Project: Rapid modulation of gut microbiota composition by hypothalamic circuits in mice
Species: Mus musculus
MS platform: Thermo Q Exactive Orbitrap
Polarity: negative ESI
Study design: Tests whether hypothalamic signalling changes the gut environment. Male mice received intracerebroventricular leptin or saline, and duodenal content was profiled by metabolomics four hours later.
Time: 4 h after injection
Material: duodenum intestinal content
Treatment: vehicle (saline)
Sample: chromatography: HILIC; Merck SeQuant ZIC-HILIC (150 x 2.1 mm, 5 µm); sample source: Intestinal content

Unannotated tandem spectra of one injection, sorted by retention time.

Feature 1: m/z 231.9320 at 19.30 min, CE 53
Vs (> 50 %) at m/z 61.9883.
S (15–50 %) at m/z 57.9208, 99.9270, 148.7401.

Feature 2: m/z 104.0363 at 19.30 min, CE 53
Vs (> 50 %) at m/z 72.0092, 74.0249, 95.9101.
S (15–50 %) at m/z 58.9137, 63.9666, 70.9166.

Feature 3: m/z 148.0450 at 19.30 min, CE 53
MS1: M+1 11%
Vs (> 50 %) at m/z 56.0150, 61.9884, 62.9857, 92.9906, 124.9000.

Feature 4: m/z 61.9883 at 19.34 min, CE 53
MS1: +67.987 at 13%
Vs (> 50 %) at m/z 61.9883.

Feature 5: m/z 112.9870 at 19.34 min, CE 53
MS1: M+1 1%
Vs (> 50 %) at m/z 68.9958.
M (4–15 %) at m/z 112.9868.
W (≤ 4 %) at m/z 80.0571, 91.9911.

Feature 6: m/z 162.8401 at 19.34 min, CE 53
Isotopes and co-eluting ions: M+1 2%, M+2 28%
Vs (> 50 %) at m/z 162.8404.
S (15–50 %) at m/z 61.9883.
M (4–15 %) at m/z 53.9744, 144.9170, 146.0464.

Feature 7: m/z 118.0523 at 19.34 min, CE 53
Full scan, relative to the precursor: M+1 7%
Vs (> 50 %) at m/z 74.0249.
S (15–50 %) at m/z 50.1892, 72.0093, 77.4279, 109.0565.

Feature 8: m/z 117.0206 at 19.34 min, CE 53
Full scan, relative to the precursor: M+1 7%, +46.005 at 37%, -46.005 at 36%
Vs (> 50 %) at m/z 73.0296.
S (15–50 %) at m/z 99.9270, 117.0209.
M (4–15 %) at m/z 77.9119, 79.9357.

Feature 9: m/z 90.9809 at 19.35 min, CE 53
Vs (> 50 %) at m/z 55.7631, 66.6875, 69.6444.

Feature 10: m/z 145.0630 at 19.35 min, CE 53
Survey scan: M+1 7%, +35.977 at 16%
Vs (> 50 %) at m/z 52.5753, 53.9808, 55.9228, 60.9389, 71.5434.

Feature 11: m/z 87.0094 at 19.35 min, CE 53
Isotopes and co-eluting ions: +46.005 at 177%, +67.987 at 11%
Vs (> 50 %) at m/z 50.1173, 64.9885, 74.5296, 74.8887, 76.3226, 84.8048.

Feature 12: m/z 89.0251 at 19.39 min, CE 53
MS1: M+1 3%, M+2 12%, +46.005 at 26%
Vs (> 50 %) at m/z 89.0252.
W (≤ 4 %) at m/z 68.9053, 71.0142, 87.0091.

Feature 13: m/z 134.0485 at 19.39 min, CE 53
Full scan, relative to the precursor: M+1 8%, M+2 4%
Vs (> 50 %) at m/z 107.0376, 134.0488.
S (15–50 %) at m/z 73.9991, 92.0259, 117.8875.

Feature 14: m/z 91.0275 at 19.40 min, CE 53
Vs (> 50 %) at m/z 51.2307, 51.4855, 59.0975, 65.4602, 71.8679.

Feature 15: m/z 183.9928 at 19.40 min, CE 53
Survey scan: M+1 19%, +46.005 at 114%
Vs (> 50 %) at m/z 68.9958.
S (15–50 %) at m/z 57.9756, 69.9993, 113.9902.
M (4–15 %) at m/z 112.9874, 176.0048.

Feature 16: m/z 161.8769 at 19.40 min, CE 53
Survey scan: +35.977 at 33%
Vs (> 50 %) at m/z 143.8664, 161.8769.
S (15–50 %) at m/z 82.8946.

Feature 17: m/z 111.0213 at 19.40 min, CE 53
Vs (> 50 %) at m/z 78.9595, 111.0215.
S (15–50 %) at m/z 56.0728, 81.1063, 101.0641.

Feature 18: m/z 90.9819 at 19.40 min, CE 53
Vs (> 50 %) at m/z 51.4557.

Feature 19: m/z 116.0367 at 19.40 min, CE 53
Vs (> 50 %) at m/z 67.5126, 71.0608, 80.7823.

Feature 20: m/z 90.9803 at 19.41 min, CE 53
Vs (> 50 %) at m/z 50.1018, 50.1718, 50.4234, 52.9574, 59.4153, 61.2750, 80.7817, 89.0754.

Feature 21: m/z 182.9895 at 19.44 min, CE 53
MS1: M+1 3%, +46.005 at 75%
Vs (> 50 %) at m/z 68.9958.
S (15–50 %) at m/z 112.9871.

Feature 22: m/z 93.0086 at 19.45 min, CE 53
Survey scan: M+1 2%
Vs (> 50 %) at m/z 51.7957, 64.7478.

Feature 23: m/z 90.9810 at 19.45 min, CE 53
Vs (> 50 %) at m/z 52.3327, 58.7084, 63.4077, 77.0597.

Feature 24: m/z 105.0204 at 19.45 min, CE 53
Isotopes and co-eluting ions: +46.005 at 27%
Vs (> 50 %) at m/z 59.0137.
S (15–50 %) at m/z 91.9890.
M (4–15 %) at m/z 51.5827, 56.7134, 61.5839, 80.7423, 90.8243, 94.5540, 95.7114.

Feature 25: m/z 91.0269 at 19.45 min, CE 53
Vs (> 50 %) at m/z 53.9693, 55.3978, 63.3575, 73.3613, 74.3662, 83.4783, 85.6298.

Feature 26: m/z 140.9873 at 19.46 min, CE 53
Vs (> 50 %) at m/z 51.1932, 57.7782, 57.8098, 68.6243, 70.7417, 106.9935, 116.4413, 124.3656.

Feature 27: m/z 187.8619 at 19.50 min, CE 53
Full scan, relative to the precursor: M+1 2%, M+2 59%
Vs (> 50 %) at m/z 61.9883, 141.8694.
S (15–50 %) at m/z 159.8800.
M (4–15 %) at m/z 187.8626.

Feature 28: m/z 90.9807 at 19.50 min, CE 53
Vs (> 50 %) at m/z 63.2028, 64.7517, 71.0744, 71.2343, 86.6954, 87.0917.

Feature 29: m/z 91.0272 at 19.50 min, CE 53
Vs (> 50 %) at m/z 54.5143.

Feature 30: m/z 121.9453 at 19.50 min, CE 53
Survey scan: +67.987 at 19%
Vs (> 50 %) at m/z 61.9883.
S (15–50 %) at m/z 50.1795, 62.6828, 72.8811, 84.6795, 94.0308.

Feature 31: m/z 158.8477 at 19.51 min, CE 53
Vs (> 50 %) at m/z 51.1876, 86.4159, 88.2468, 91.9895, 103.2898, 106.6674, 158.8477.
S (15–50 %) at m/z 70.4038.

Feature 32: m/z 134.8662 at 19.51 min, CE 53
Vs (> 50 %) at m/z 92.0262, 134.8669.
S (15–50 %) at m/z 65.0148, 66.0100, 89.0255.
M (4–15 %) at m/z 106.9231.

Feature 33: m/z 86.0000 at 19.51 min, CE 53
Vs (> 50 %) at m/z 86.0004.
S (15–50 %) at m/z 57.2315.

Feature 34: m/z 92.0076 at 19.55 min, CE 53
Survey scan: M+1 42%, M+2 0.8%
Vs (> 50 %) at m/z 52.4598, 55.4253, 64.1305, 64.5175, 68.5220.

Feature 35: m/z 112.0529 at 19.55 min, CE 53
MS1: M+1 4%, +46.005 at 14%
Vs (> 50 %) at m/z 112.0530.
M (4–15 %) at m/z 54.6684, 68.2463, 71.5608, 73.3883, 91.9891.
W (≤ 4 %) at m/z 53.8012.

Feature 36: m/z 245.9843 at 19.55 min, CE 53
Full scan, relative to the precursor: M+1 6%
Vs (> 50 %) at m/z 61.9884.
W (≤ 4 %) at m/z 57.4096, 58.7637, 59.9652, 69.1231, 75.6970, 76.5566, 84.3011, 101.1573, 105.6566, 111.4201, 118.7671, 119.7556, 133.6162, 195.2939.

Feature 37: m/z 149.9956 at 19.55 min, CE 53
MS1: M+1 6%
Vs (> 50 %) at m/z 53.5144, 61.4473, 91.9891, 112.2967, 126.2443.

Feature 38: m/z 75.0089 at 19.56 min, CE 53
Vs (> 50 %) at m/z 75.0089.
M (4–15 %) at m/z 52.9206, 54.6230, 60.1862.

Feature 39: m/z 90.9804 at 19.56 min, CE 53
Vs (> 50 %) at m/z 52.3349, 52.8403, 56.4827, 85.8685.

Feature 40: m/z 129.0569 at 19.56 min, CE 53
Vs (> 50 %) at m/z 84.9437.
S (15–50 %) at m/z 58.7529, 91.0338, 95.3199, 100.4206, 119.7958, 120.1501.

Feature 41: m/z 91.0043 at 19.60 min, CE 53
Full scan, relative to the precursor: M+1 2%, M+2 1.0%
Vs (> 50 %) at m/z 56.6688, 62.9450, 70.9654.

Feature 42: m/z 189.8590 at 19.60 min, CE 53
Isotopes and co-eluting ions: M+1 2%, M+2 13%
Vs (> 50 %) at m/z 61.9883, 143.8664.
S (15–50 %) at m/z 161.8771.
M (4–15 %) at m/z 189.8590.
W (≤ 4 %) at m/z 167.8492.

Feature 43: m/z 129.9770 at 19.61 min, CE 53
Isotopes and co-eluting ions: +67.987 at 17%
Vs (> 50 %) at m/z 61.9884.
W (≤ 4 %) at m/z 64.1416, 65.3691, 71.8168, 71.9886, 96.3497, 98.4913.

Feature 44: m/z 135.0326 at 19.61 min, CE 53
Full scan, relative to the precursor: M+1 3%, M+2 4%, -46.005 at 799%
Vs (> 50 %) at m/z 92.0262, 135.0327.
S (15–50 %) at m/z 65.0144, 66.0098, 89.0251.
M (4–15 %) at m/z 106.9675.

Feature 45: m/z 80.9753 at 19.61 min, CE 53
Vs (> 50 %) at m/z 54.0539, 65.9879, 75.3970, 78.2400.

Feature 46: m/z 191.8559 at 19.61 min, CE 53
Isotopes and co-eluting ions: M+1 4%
Vs (> 50 %) at m/z 61.9884, 145.8637.
S (15–50 %) at m/z 163.8743.
M (4–15 %) at m/z 52.5216, 65.4859, 75.2992, 76.3926, 86.5151, 100.7090, 102.7136, 158.7382.

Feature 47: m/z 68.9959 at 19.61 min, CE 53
Vs (> 50 %) at m/z 52.1754, 58.5370, 60.3587, 62.3325, 66.0450.

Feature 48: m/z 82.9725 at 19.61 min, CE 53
Vs (> 50 %) at m/z 72.8575, 73.1905.

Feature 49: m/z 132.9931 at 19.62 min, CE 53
Vs (> 50 %) at m/z 68.9958.
S (15–50 %) at m/z 71.0140, 91.9906, 115.0051.

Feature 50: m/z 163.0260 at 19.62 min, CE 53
Vs (> 50 %) at m/z 61.9884.
S (15–50 %) at m/z 91.4580, 91.9927.

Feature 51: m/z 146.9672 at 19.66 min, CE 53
Vs (> 50 %) at m/z 61.9883.

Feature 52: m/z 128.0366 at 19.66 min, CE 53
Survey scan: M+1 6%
Vs (> 50 %) at m/z 128.0368.
M (4–15 %) at m/z 66.4870, 118.2819, 123.3041.

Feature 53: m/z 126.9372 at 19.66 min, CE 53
Vs (> 50 %) at m/z 82.9465.
M (4–15 %) at m/z 51.7904, 51.8186, 80.0022, 84.8531, 116.1803.

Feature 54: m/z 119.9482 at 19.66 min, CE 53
Vs (> 50 %) at m/z 61.9883.
M (4–15 %) at m/z 61.7688, 64.6548, 91.4365, 91.9945.

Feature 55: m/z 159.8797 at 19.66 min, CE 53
Vs (> 50 %) at m/z 61.9883, 141.8692, 159.8802.
S (15–50 %) at m/z 55.9181, 91.9917.

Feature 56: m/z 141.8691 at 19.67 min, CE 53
Vs (> 50 %) at m/z 75.9779, 91.9912, 106.1410, 111.8798.

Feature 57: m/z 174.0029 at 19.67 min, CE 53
Vs (> 50 %) at m/z 61.9883.
S (15–50 %) at m/z 91.9929, 109.1785.
M (4–15 %) at m/z 84.2636, 91.9879, 93.4551.

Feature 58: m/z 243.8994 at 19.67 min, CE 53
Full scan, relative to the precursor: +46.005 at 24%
Vs (> 50 %) at m/z 61.9883.
S (15–50 %) at m/z 68.0944, 91.9902, 91.9956, 137.1470.

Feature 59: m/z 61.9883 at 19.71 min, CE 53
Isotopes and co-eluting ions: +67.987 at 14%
Vs (> 50 %) at m/z 61.9883.

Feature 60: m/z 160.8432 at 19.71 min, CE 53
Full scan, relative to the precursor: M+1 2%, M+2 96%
Vs (> 50 %) at m/z 160.8434.
W (≤ 4 %) at m/z 59.8854, 64.9952, 101.2426, 111.4457, 118.7577, 124.9688.

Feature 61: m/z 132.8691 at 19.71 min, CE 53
Vs (> 50 %) at m/z 132.8694.
S (15–50 %) at m/z 68.9959, 71.0140, 91.9924, 115.0048.

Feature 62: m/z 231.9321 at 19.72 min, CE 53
Vs (> 50 %) at m/z 61.9883.
S (15–50 %) at m/z 82.2352, 93.1669, 95.2730, 99.2153, 99.9267, 104.2259, 110.7106, 181.4373.
M (4–15 %) at m/z 50.1284, 151.1290.

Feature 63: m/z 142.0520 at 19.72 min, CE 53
Vs (> 50 %) at m/z 50.9332, 84.0823, 91.9900, 121.8531.
